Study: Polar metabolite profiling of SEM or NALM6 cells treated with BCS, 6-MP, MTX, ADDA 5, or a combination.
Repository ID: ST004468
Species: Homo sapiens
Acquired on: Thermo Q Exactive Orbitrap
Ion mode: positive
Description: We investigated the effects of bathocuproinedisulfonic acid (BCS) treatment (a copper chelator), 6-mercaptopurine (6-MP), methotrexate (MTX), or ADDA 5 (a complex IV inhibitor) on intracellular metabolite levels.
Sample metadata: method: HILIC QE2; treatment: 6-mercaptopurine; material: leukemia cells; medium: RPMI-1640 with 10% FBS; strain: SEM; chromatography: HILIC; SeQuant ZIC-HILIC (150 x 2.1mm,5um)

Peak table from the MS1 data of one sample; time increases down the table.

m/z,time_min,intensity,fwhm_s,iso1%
280.114,12.75,1.5e5,15,-
709.790,12.77,3.2e5,53,-
709.647,12.77,1.6e5,32,-
243.965,12.80,4.1e5,17,-
828.424,12.80,2.1e5,29,-
189.160,12.80,1.7e5,20,-
402.087,12.82,5.7e5,33,12
424.101,12.82,3.3e5,11,18
230.027,12.82,3.0e5,35,-
321.045,12.82,2.2e5,26,-
369.249,12.82,1.5e5,27,-
621.568,12.82,1.5e5,42,-
828.591,12.82,1.3e5,23,-
333.093,12.85,6.6e5,15,13
407.043,12.85,6.2e5,18,16
480.098,12.85,4.4e5,17,19
359.058,12.85,3.9e5,57,-
485.053,12.85,2.8e5,17,21
463.071,12.85,2.6e5,17,19
510.121,12.92,1.5e5,14,-
334.077,12.95,5.7e5,15,12
301.055,12.95,1.4e5,26,-
406.059,12.97,2.9e5,39,11
377.082,12.97,1.3e5,23,-
133.097,13.00,5.3e5,20,7
116.071,13.00,3.6e5,23,-
536.007,13.02,1.5e5,26,23
339.055,13.12,1.7e5,14,-
523.998,13.20,1.5e6,18,12
545.965,13.20,4.1e5,20,27
482.114,13.23,3.9e5,17,18
171.029,13.23,2.8e5,18,-
586.994,13.23,2.2e5,18,26
405.009,13.23,1.8e5,15,-
278.134,13.23,1.5e5,33,-
380.082,13.25,9.2e5,15,14
401.011,13.25,5.7e5,17,16
317.050,13.25,3.8e5,15,11
327.034,13.25,3.5e5,15,-
386.071,13.25,3.1e5,17,19
153.018,13.25,2.2e5,17,-
358.076,13.25,1.9e5,15,-
563.977,13.25,1.6e5,20,-
341.048,13.25,1.6e5,17,-
466.119,13.25,1.4e5,17,-
299.039,13.25,1.3e5,17,-
407.020,13.28,1.5e5,18,-
347.072,13.35,1.3e6,15,12
369.054,13.35,3.1e5,15,15
286.055,13.35,1.9e5,18,-
381.026,13.38,1.4e6,15,11
403.008,13.38,4.1e5,15,10
169.018,13.38,2.4e5,12,-
520.105,13.43,4.1e5,20,22
161.129,13.43,2.2e5,23,-
144.102,13.43,1.7e5,21,-
366.066,13.48,1.0e6,18,13
371.022,13.50,7.1e5,17,12
331.029,13.50,2.9e5,17,14
188.176,13.68,5.3e5,122,-
301.055,13.71,1.7e5,17,-
347.072,13.91,6.0e5,14,13
474.085,13.91,2.2e5,54,-
369.053,13.91,1.3e5,17,24
246.181,13.94,5.6e5,20,13
385.072,13.94,1.3e5,15,-
367.134,13.96,1.6e6,14,15
276.071,13.96,1.0e6,14,11
194.045,13.96,9.5e5,12,11
366.040,13.96,7.4e5,17,-
286.055,13.96,7.4e5,14,11
212.055,13.96,7.3e5,12,12
203.103,13.96,6.4e5,51,11
258.061,13.96,5.3e5,14,12
441.135,13.96,3.3e5,12,15
464.007,13.96,2.2e5,17,-
240.050,13.96,2.0e5,12,-
687.110,13.96,2.0e5,11,26
166.050,13.96,1.4e5,14,-
176.034,13.96,1.4e5,12,-
73.902,13.96,1.3e5,9,-
388.022,13.99,1.9e5,15,13
714.642,13.99,1.5e5,11,-
101.071,14.09,1.4e6,118,-
130.086,14.12,1.2e6,20,7
147.113,14.12,1.2e6,18,6
154.124,14.12,1.8e5,20,-
403.048,14.12,1.6e5,20,-
136.100,14.12,1.4e5,17,-
90.095,14.14,1.4e5,21,-
177.109,14.17,1.6e5,20,-
199.091,14.19,1.4e5,20,-
507.055,14.32,1.4e5,20,20
70.065,14.53,1.7e5,8,-
366.066,14.55,2.1e5,20,-
371.021,14.55,1.8e5,20,20
130.098,14.60,6.5e5,9,-
146.165,14.60,4.4e5,37,-
175.126,14.63,3.0e5,18,-
70.065,14.65,2.9e5,18,-
116.071,14.65,2.5e5,30,-
175.129,14.65,1.9e5,24,-
158.093,14.68,1.2e6,26,7
197.101,14.68,9.1e5,24,10
130.098,14.68,7.6e5,8,5
149.023,14.70,1.4e6,79,-
175.111,14.70,4.2e5,24,-
207.109,14.70,3.7e5,21,-
184.130,14.70,3.4e5,26,-
185.118,14.70,1.6e5,12,-
219.083,14.73,4.4e5,23,-
138.105,14.73,2.7e5,14,-
75.075,14.73,1.3e5,20,-
184.124,14.75,8.6e5,27,-
176.116,14.75,8.1e5,26,-
175.127,14.75,3.4e5,24,-
119.086,14.75,2.9e5,17,13
175.109,14.75,1.7e5,23,-
229.091,14.75,1.6e5,24,-
179.090,14.75,1.6e5,21,-
167.104,14.78,3.5e5,23,-
175.113,14.78,3.5e5,32,-
185.119,14.78,1.6e5,21,-
185.121,14.78,1.4e5,14,-
157.108,14.78,1.3e5,27,-
122.097,14.88,4.4e5,306,-
521.064,14.91,4.4e5,18,22
543.047,14.93,1.3e5,18,46
159.077,15.06,1.8e5,45,-
218.186,15.60,1.3e5,136,-
172.133,15.63,1.4e5,439,-
276.195,15.71,1.0e6,534,-
147.077,15.76,1.3e5,70,-
456.938,15.86,4.7e5,22,16
434.956,15.86,2.7e5,20,17
430.001,15.86,2.7e5,20,16
277.199,16.17,2.1e5,539,-
207.098,16.17,1.4e5,36,-
149.023,16.27,1.3e6,84,-
89.071,16.27,1.5e5,135,-
206.114,16.35,3.3e5,34,-
236.124,16.40,6.0e5,33,9
128.954,16.43,9.7e5,91,-
798.998,16.45,1.6e5,31,35
88.076,16.48,7.9e5,271,-
128.954,16.66,9.9e5,14,-
128.954,16.87,1.1e6,19,-
177.087,17.15,2.1e5,34,-
128.954,17.26,1.2e6,17,-
135.102,17.28,8.5e5,603,-
164.103,17.36,4.9e5,64,6
128.954,17.57,1.5e6,19,-
142.939,17.62,2.0e5,215,-
374.903,17.62,1.6e5,137,-
166.090,17.75,8.0e5,15,-
167.091,17.85,1.4e5,32,-
135.077,17.88,2.5e5,34,-
74.096,18.21,1.1e6,514,-
143.040,18.21,1.8e5,215,-
144.928,18.24,3.2e5,67,-
296.926,18.24,1.6e5,102,-
164.921,18.26,6.6e5,143,-
164.930,18.26,1.6e5,141,-
186.944,18.29,3.0e5,51,12
202.922,18.29,1.4e5,51,-
204.913,18.32,3.1e5,29,-
226.936,18.32,2.0e5,25,17
310.877,18.34,2.8e5,9,-
292.908,18.34,2.2e5,11,12
270.884,18.34,2.0e5,14,-
376.848,18.34,2.0e5,8,-
186.912,18.34,1.5e5,19,-
358.880,18.34,1.5e5,9,-
163.112,18.44,1.4e5,446,-
180.964,18.49,1.5e5,21,-
146.165,18.52,1.6e6,226,-
129.139,18.54,5.3e5,235,-
327.008,18.54,1.3e5,216,-
84.963,18.57,3.1e5,6,-
203.223,18.57,1.4e5,52,-
226.905,18.59,2.3e5,35,-
104.008,18.59,2.0e5,32,-
163.133,18.59,1.7e5,489,-
89.060,18.59,1.6e5,58,-
200.184,18.59,1.4e5,467,-
84.963,18.62,5.0e5,10,-
128.968,18.62,2.5e5,9,-
170.950,18.64,4.6e5,20,-
425.287,18.64,2.6e5,13,-
316.188,18.64,2.2e5,21,-
678.769,18.66,7.8e5,20,-
316.920,18.66,7.1e5,29,-
128.943,18.66,5.7e5,13,-
128.937,18.66,4.8e5,12,-
731.752,18.66,4.1e5,23,-
400.837,18.66,3.0e5,10,-
77.642,18.66,1.6e5,14,-
487.842,18.69,1.3e6,25,-
234.905,18.69,1.0e6,32,-
340.860,18.69,6.3e5,29,-
